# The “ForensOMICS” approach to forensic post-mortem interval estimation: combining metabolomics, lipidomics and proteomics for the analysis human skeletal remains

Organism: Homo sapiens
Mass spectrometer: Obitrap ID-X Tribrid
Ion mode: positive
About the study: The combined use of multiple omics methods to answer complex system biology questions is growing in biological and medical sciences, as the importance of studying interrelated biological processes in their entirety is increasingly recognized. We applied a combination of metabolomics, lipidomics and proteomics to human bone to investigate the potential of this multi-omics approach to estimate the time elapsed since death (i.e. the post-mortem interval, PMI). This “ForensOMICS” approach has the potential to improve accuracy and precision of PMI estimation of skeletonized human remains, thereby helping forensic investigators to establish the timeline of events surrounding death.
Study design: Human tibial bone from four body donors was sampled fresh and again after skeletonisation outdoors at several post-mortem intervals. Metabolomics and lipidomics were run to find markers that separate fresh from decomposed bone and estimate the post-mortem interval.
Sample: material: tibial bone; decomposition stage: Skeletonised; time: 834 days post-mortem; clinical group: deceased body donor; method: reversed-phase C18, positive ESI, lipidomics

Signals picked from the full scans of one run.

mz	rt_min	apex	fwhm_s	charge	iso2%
563.738	8.97	4.4e5	5	-	-
887.610	8.97	3.7e5	13	-	-
791.659	8.97	3.1e5	9	-	-
804.605	8.97	2.8e5	5	-	-
742.634	8.97	2.7e5	6	-	-
1097.797	8.97	2.5e5	9	-	-
757.036	8.97	2.5e5	4	-	-
470.853	8.97	2.2e5	35	-	-
381.342	8.97	1.9e5	6	-	-
378.322	8.97	1.9e5	6	-	-
764.640	8.98	7.7e5	10	1	-
524.375	8.98	5.6e5	7	-	-
624.593	8.98	4.4e5	6	1	-
769.595	8.98	2.7e5	7	-	-
1126.831	8.98	2.2e5	7	-	-
779.050	8.98	2.2e5	8	-	-
469.864	8.98	2.0e5	36	-	-
801.063	8.98	2.0e5	16	-	-
632.599	8.98	1.9e5	3	-	-
630.477	8.98	1.8e5	14	-	-
809.651	9.00	8.5e5	5	1	16
795.611	9.00	2.2e5	7	-	-
568.567	9.01	4.1e5	6	1	-
1056.277	9.01	2.4e5	6	-	-
583.745	9.01	2.1e5	7	-	-
514.393	9.01	2.0e5	6	-	-
832.688	9.01	1.8e5	4	-	-
790.655	9.03	4.2e5	8	-	-
744.651	9.04	5.2e5	6	1	-
756.635	9.04	3.9e5	4	1	-
784.666	9.04	3.8e5	5	1	-
1184.846	9.04	3.5e5	10	-	-
709.568	9.04	3.4e5	4	1	-
608.598	9.04	2.9e5	4	-	-
782.687	9.04	2.9e5	4	1	-
754.656	9.04	2.4e5	6	-	-
520.333	9.04	2.3e5	15	-	-
695.511	9.04	1.8e5	9	-	-
1082.805	9.04	1.8e5	12	-	-
866.600	9.04	1.8e5	3	-	-
463.344	9.04	1.8e5	23	-	-
721.575	9.05	4.2e5	7	1	-
910.125	9.05	2.4e5	45	-	-
378.331	9.05	1.9e5	10	-	-
495.025	9.06	1.9e5	5	-	-
782.651	9.08	5.3e5	11	-	-
636.593	9.08	4.3e5	9	1	-
651.791	9.08	2.3e5	11	-	-
749.540	9.09	2.0e5	13	-	-
680.807	9.10	3.4e5	5	-	-
498.410	9.10	3.0e5	3	-	-
771.639	9.10	2.0e5	4	-	-
632.577	9.11	5.8e5	4	1	-
668.634	9.11	2.7e5	4	1	-
656.788	9.11	1.9e5	4	-	-
686.630	9.12	7.5e5	4	1	-
924.787	9.12	4.4e5	6	1	29
690.997	9.12	3.8e5	6	-	-
627.103	9.12	3.4e5	4	-	-
922.668	9.12	2.9e5	5	-	-
553.460	9.12	2.6e5	4	-	-
591.535	9.12	2.4e5	12	-	-
946.655	9.12	2.1e5	11	-	-
967.663	9.12	1.8e5	10	-	-
656.620	9.12	1.8e5	5	-	-
642.112	9.12	1.8e5	8	-	-
569.434	9.13	5.6e5	4	-	-
531.478	9.13	3.9e5	4	-	-
419.353	9.13	3.3e5	5	-	-
634.614	9.13	2.3e5	4	-	-
1038.778	9.13	2.2e5	5	-	-
592.534	9.13	2.0e5	7	-	-
612.557	9.14	3.6e5	4	-	-
617.512	9.16	2.5e5	7	-	-
638.573	9.17	9.2e5	6	1	-
827.701	9.17	5.2e5	6	1	-
860.719	9.17	4.6e5	5	1	-
643.528	9.17	4.0e5	5	-	-
783.654	9.17	2.9e5	5	-	-
758.687	9.17	2.1e5	5	-	-
698.256	9.19	3.8e5	5	1	58
810.682	9.20	9.6e5	5	1	17
808.666	9.20	4.3e5	5	1	-
808.703	9.20	2.6e5	4	-	-
822.682	9.20	2.4e5	9	-	-
644.530	9.20	2.1e5	5	-	-
698.609	9.21	5.6e5	5	1	-
836.697	9.21	3.1e5	4	1	-
666.604	9.22	2.2e5	5	-	-
378.324	9.23	3.6e5	5	-	-
616.531	9.23	3.5e5	5	-	-
622.775	9.23	3.5e5	3	-	-
504.368	9.23	2.8e5	11	-	-
757.036	9.23	2.5e5	54	-	-
806.648	9.23	2.3e5	5	-	-
790.688	9.24	5.5e5	5	-	-
960.736	9.24	2.9e5	4	1	-
461.365	9.24	2.3e5	6	-	-
767.658	9.24	2.1e5	8	-	-
846.703	9.24	1.9e5	6	-	-
